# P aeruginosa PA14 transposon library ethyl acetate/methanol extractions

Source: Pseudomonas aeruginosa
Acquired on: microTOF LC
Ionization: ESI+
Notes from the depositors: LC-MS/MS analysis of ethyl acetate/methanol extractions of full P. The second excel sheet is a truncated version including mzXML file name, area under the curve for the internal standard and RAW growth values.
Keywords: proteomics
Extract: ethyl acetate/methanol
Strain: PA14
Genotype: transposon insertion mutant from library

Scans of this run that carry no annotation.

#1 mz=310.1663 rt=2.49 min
strong (>30%): 147.1116 217.1321 244.1634
medium (5-30%): 70.0648 84.0786 104.0521 118.0703 120.0824 129.1034 130.0829 218.1426 226.1483 245.1688 300.1727

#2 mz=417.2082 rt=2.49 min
strong (>30%): 127.0874 155.0814
medium (5-30%): 70.0667 120.0768 131.0555 147.1049 156.0821 217.1327 218.1268 229.1558 233.0889 245.1270 302.1443 326.1198

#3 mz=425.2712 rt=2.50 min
strong (>30%): 169.1314 183.1493 197.1257 211.1426
medium (5-30%): 70.0659 86.0991 126.0476 137.0699 184.1492 212.0971 245.1269 284.1093 299.0457 311.2222

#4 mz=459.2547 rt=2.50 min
strong (>30%): 169.1324 263.1400 360.1891
medium (5-30%): 70.0660 197.1373 198.1320 226.1158 229.1613 264.1428 265.1508 361.1950
weak (<5%): 140.0786 195.1111 287.0868

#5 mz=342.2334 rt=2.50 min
strong (>30%): 229.1532
medium (5-30%): 86.1015 118.0911 162.0627 192.1133 195.1111 204.0705 228.1330 229.0486 230.1580 239.1023 259.0569 261.0613 298.1425

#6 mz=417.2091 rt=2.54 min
strong (>30%): 116.0713 120.0810 127.0836 155.0793
medium (5-30%): 153.0625 169.9708 171.1112 217.1337 239.1712 245.1323 263.1353 319.0333 326.1371 382.4146

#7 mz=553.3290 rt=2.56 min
strong (>30%): 212.1001 229.1550 325.1809
medium (5-30%): 183.1474 211.1356 235.1074 267.1373 306.1303 309.1473 310.1453 326.2025 343.1901 440.2456 553.3223

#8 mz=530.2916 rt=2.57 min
strong (>30%): 229.1532
medium (5-30%): 155.0805 217.1341 235.1074 245.1322 258.0009 284.1314 299.1335 302.1547 333.0393 355.1229 383.2245 405.7065 504.2842

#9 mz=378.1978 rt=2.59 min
strong (>30%): 157.0609 183.1482 212.1027 229.1539
medium (5-30%): 70.0644 86.0980 131.0875 167.0805 184.1093 196.0560 201.1236 203.0697 270.1366 309.1461

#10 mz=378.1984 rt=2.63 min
strong (>30%): 229.1538
medium (5-30%): 70.0694 86.0933 120.0760 130.0943 143.1126 151.0899 195.0746 203.0613 208.1153 212.1096 218.1365 260.0636 263.1359

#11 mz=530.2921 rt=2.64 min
strong (>30%): 155.0815 229.1536 286.1737
medium (5-30%): 70.0694 118.0843 120.0735 127.0891 217.1386 230.1557 302.1554 322.6876 346.1840 360.1868 383.2256

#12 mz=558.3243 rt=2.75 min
strong (>30%): 263.1367 360.1927
medium (5-30%): 195.1148 199.0839 199.1495 264.1400 327.2080 361.1925
weak (<5%): 198.1227 219.1349 231.1657 239.1118 408.2266 455.6612

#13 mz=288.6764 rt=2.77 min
strong (>30%): 110.0731 178.1323 223.1543
medium (5-30%): 116.0691 153.0069 155.1133 158.0544 179.1328 183.1531 184.0794 188.1052 207.1224 234.1202 241.1164

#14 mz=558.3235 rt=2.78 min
strong (>30%): 263.1352 360.1916
medium (5-30%): 130.0500 166.0871 171.1465 195.1087 229.1445 264.1465 361.1944
weak (<5%): 136.0787 215.1458 326.2108 326.9941 333.1549

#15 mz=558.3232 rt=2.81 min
strong (>30%): 263.1385 264.1383 360.1923
medium (5-30%): 126.0543 171.1440 172.1544 199.1395 248.0843 253.1194 259.1584 265.1234 361.1985 509.2619 547.7354

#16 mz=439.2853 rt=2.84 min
strong (>30%): 229.1563 326.2069
medium (5-30%): 86.0957 116.0701 183.1462 206.0416 211.1444 230.1575 245.1407 257.9188 292.0757 327.2140 382.0900 436.2517

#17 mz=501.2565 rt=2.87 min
strong (>30%): 155.0804 213.0875 230.1131 233.1272
medium (5-30%): 70.0668 136.0753 183.1538 217.1318 229.0948 231.1167 261.1205 337.2263 338.2244 365.2150

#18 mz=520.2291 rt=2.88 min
strong (>30%): 381.6758 391.6823 394.1976 475.7247 476.2329
medium (5-30%): 263.1266 272.1268 310.1469 338.1600 381.1775 394.6938 463.2122 463.7147 512.2203

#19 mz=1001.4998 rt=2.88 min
strong (>30%): 155.0807 230.1142 233.1286 252.1317 337.2214 365.2115 594.3189 1001.5041
medium (5-30%): 183.1481 338.2219 390.1872 408.1899 477.2562 772.4088

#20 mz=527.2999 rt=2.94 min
strong (>30%): 229.1562
medium (5-30%): 70.0584 109.0849 127.0853 155.0789 178.0586 183.1467 195.1461 213.0909 328.1826 330.1370 371.2163 400.6758 468.6782

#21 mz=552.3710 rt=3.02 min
strong (>30%): 183.1478 211.1418 229.1519
medium (5-30%): 70.0692 136.0789 137.0696 184.1402 213.0725 230.1624 313.1402 324.2196 336.1522 342.2327 354.2584

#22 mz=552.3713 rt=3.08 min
strong (>30%): 211.1434 229.1558
medium (5-30%): 183.1484 184.1524 212.1407 230.1580 262.0919 324.2290 325.2386 358.1444 442.1567
weak (<5%): 146.0476 199.1470 367.9941

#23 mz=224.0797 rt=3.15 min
strong (>30%): 179.0599 207.0547
medium (5-30%): 152.0514 153.0500 171.0579 180.0633 181.0736 197.0741 198.0689 208.0554
weak (<5%): 130.0503 170.0538 178.0333 196.0802

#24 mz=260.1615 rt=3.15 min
strong (>30%): 260.1648
medium (5-30%): 104.0519 147.0700 159.0685 160.0643 162.0573 172.0757 175.0597 184.0747 186.0873 189.0684 194.9060 200.1014 216.9137

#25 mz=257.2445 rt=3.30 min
strong (>30%): 130.0718 159.0710 172.0764 173.0840 175.0626 183.0689 184.0813 198.0884 198.9216 212.1055 214.1154 252.9572
medium (5-30%): 147.0686 216.9132

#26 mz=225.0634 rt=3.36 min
strong (>30%): 179.0586 207.0571
medium (5-30%): 101.9499 104.9578 130.0433 146.0555 152.0441 153.0390 171.0531 178.0592 180.0647 208.0543 214.9286
weak (<5%): 169.0499

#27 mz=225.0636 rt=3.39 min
strong (>30%): 179.0590 207.0527
medium (5-30%): 101.9498 152.0470 156.0897 170.0648 171.0665 180.0594 181.0741 208.0573 225.0645
weak (<5%): 102.0270 153.0470 209.0631

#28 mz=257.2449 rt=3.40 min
strong (>30%): 158.0599 159.0667 175.0679 186.0891 198.0871
medium (5-30%): 132.0497 144.0747 145.0633 172.0763 174.0587 184.0713 189.0773 195.1021 203.0882

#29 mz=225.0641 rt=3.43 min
strong (>30%): 179.0592 207.0561
medium (5-30%): 128.0447 152.0499 153.0419 171.0538 180.0634 208.0551 225.0653
weak (<5%): 159.0672 181.0697 195.0974 197.0634

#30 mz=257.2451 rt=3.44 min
strong (>30%): 159.0658 175.0632
medium (5-30%): 144.0440 147.0661 172.0772 174.0540 176.0742 179.0554 186.0839 193.0772 231.7573 240.1479 242.1536 253.9624

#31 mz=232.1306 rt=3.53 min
strong (>30%): 175.0630 232.1318
medium (5-30%): 146.0587 147.0706 159.0656 162.0620 174.0413 176.0556 185.1185 186.0911 188.0681
weak (<5%): 118.0698 174.9760 175.1953

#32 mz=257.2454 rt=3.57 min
strong (>30%): 158.0573 159.0686 172.0771 175.0628 188.0701
medium (5-30%): 130.0645 143.0966 162.0458 184.0764 185.0751 186.0559 189.0683 198.0953 200.0955

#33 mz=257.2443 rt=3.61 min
strong (>30%): 159.0660 162.0546 175.0610 176.0674 183.0693
medium (5-30%): 130.0721 145.0650 146.0584 172.0776 184.0765 188.0658 196.1003 198.0872 214.1202

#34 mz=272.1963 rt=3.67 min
strong (>30%): 159.0669 270.1844 272.1987
medium (5-30%): 152.9520 158.0627 160.0725 172.0748 173.0845 184.0746 185.0843 186.0916 187.9045 198.0899 200.0715

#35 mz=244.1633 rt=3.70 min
strong (>30%): 158.0548 159.0682 172.0775 184.0712
medium (5-30%): 118.0633 146.0582 160.0711 168.0731 173.0806 174.0587 175.0608 186.0829 189.0773 242.1475

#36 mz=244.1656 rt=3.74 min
strong (>30%): 159.0683 172.0742 244.1673
medium (5-30%): 160.0690 161.0739 162.0218 175.0606 186.0929 201.1125 209.0720 214.1198 242.1527
weak (<5%): 173.0844 174.0585

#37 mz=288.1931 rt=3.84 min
strong (>30%): 159.0686 270.1843 288.1968
medium (5-30%): 160.0719 162.0521 172.0744 175.0640 183.0705 184.0725 185.0796 186.0640 198.0904 271.1855 286.1806

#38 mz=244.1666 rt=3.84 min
strong (>30%): 159.0657 244.1687
medium (5-30%): 158.0589 160.0681 168.0811 172.0742 175.0599 242.1477
weak (<5%): 147.0736 162.0460 173.0797 187.0578 199.0208 233.9357

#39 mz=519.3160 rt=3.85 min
strong (>30%): 260.1647
medium (5-30%): 162.0460 258.1495 261.1650
weak (<5%): 198.1136 255.1011 259.1588 262.1638 275.0118 289.1960 292.1628 294.1819 304.1925 493.3363

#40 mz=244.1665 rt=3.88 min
strong (>30%): 159.0669 244.1671
medium (5-30%): 172.0763 184.0709 242.1559
weak (<5%): 128.0517 132.0787 133.0474 146.0576 160.0791 161.0704 175.0576 185.8973 186.0778

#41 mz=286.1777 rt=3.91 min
strong (>30%): 159.0647 184.0756 198.0879 286.1809
medium (5-30%): 129.0708 156.0772 158.0635 172.0788 174.0551 175.0569 183.0683 185.0803 212.1004 240.1341

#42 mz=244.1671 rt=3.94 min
strong (>30%): 159.0669 184.0742 244.1690
medium (5-30%): 160.0710 172.0738 173.0822 175.0585 185.0798 186.0865 242.1526
weak (<5%): 130.0695 158.0602 168.0781 198.0925

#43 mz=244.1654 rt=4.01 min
strong (>30%): 159.0687 186.0534 244.1692
medium (5-30%): 118.0700 130.0647 131.0697 147.0659 148.0802 160.0722 172.0700 184.0795 187.0577 202.0807 242.1470

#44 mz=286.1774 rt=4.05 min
strong (>30%): 159.0658 184.0749 198.0896 286.1771
medium (5-30%): 156.0831 158.0569 160.0749 162.0552 172.0727 175.0621 185.0809 186.0869 188.0739 199.0970

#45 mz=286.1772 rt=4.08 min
strong (>30%): 159.0668 184.0756 198.0884 286.1795
medium (5-30%): 144.0462 158.0614 162.0517 172.0752 174.0537 175.0649 183.0651 188.0731 199.0989 212.1045

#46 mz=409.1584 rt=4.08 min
strong (>30%): 409.1640
medium (5-30%): 105.0688 273.8931 288.0055 297.1308 298.0984 336.8893 381.2316
weak (<5%): 352.8687

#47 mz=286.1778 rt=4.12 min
strong (>30%): 159.0664 172.0734 184.0769 198.0897 286.1785
medium (5-30%): 147.0660 158.0569 160.0752 162.0560 175.0626 176.0693 183.0685 186.0642 188.0685

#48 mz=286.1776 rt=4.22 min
strong (>30%): 159.0667 172.0747 175.0606 184.0767 186.0851 198.0911 286.1793
medium (5-30%): 158.0575 160.0712 162.0555 185.0802 199.0955 212.1039 284.1976

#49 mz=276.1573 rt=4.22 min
strong (>30%): 175.0622 274.1822
medium (5-30%): 146.0603 158.0627 159.0653 172.0796 174.0577 176.0658 186.0915 188.0698 202.0916 230.1105 273.2029 276.1605

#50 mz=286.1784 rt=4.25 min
strong (>30%): 159.0669 175.0610 184.0748 198.0904 286.1808
medium (5-30%): 158.0595 162.0548 172.0748 174.0531 183.0668 185.0791 186.0828 188.0685 212.1052

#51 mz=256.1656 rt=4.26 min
strong (>30%): 175.0606 184.0742 186.0575 188.0689 256.1649
medium (5-30%): 132.0421 140.0481 146.0550 147.0659 159.0639 172.0766 190.0803 200.0742 211.0766

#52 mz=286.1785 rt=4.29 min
strong (>30%): 159.0667 184.0741 198.0901 286.1800
medium (5-30%): 158.0600 160.0733 162.0545 172.0744 175.0630 183.0668 185.0818 186.0827 188.0702 212.1080

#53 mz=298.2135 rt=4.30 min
strong (>30%): 159.0681 298.2148
medium (5-30%): 156.0415 158.0451 160.0779 172.0784 173.0797 175.0604 197.0830 198.0865 199.1105 212.1242 244.1247 296.2026

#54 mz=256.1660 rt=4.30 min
strong (>30%): 186.0549
medium (5-30%): 119.0484 136.9351 143.0814 146.0626 158.0529 159.0665 175.0555 202.0868
weak (<5%): 200.0741 201.0761 203.0967 214.1342 223.0297

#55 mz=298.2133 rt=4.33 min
strong (>30%): 159.0682 172.0750 298.2148
medium (5-30%): 119.0484 146.0549 158.0584 160.0692 162.0540 198.0865 213.1187 215.0773 252.1469 287.1831 296.2140

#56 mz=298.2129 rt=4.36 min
strong (>30%): 159.0657 172.0757
medium (5-30%): 158.0612 173.0876 174.0815 175.0653 184.0749 185.0781 186.0918 188.0703 200.1012 210.0833 211.0951 222.9347

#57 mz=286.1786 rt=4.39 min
strong (>30%): 159.0667 162.0540 175.0608 184.0746 198.0905 286.1807
medium (5-30%): 158.0602 160.0732 172.0744 183.0658 185.0809 186.0777 199.0946 240.1360

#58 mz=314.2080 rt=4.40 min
strong (>30%): 159.0653 314.2112
medium (5-30%): 158.0559 172.0780 175.0630 183.0718 188.0690 198.0865 199.0734 212.1057 216.1039 245.1217 296.2024 298.2114

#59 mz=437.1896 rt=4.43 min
strong (>30%): 437.1908
medium (5-30%): 124.0728 157.0624 193.9547 209.0810 229.1540 287.0212 289.0224 305.9625 329.1879 369.0457

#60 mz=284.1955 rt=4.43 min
strong (>30%): 159.0672 184.0759 198.0887
medium (5-30%): 146.0568 156.0762 158.0598 162.0564 174.0519 175.0618 183.0668 185.0800 186.0553 212.1052 240.1379
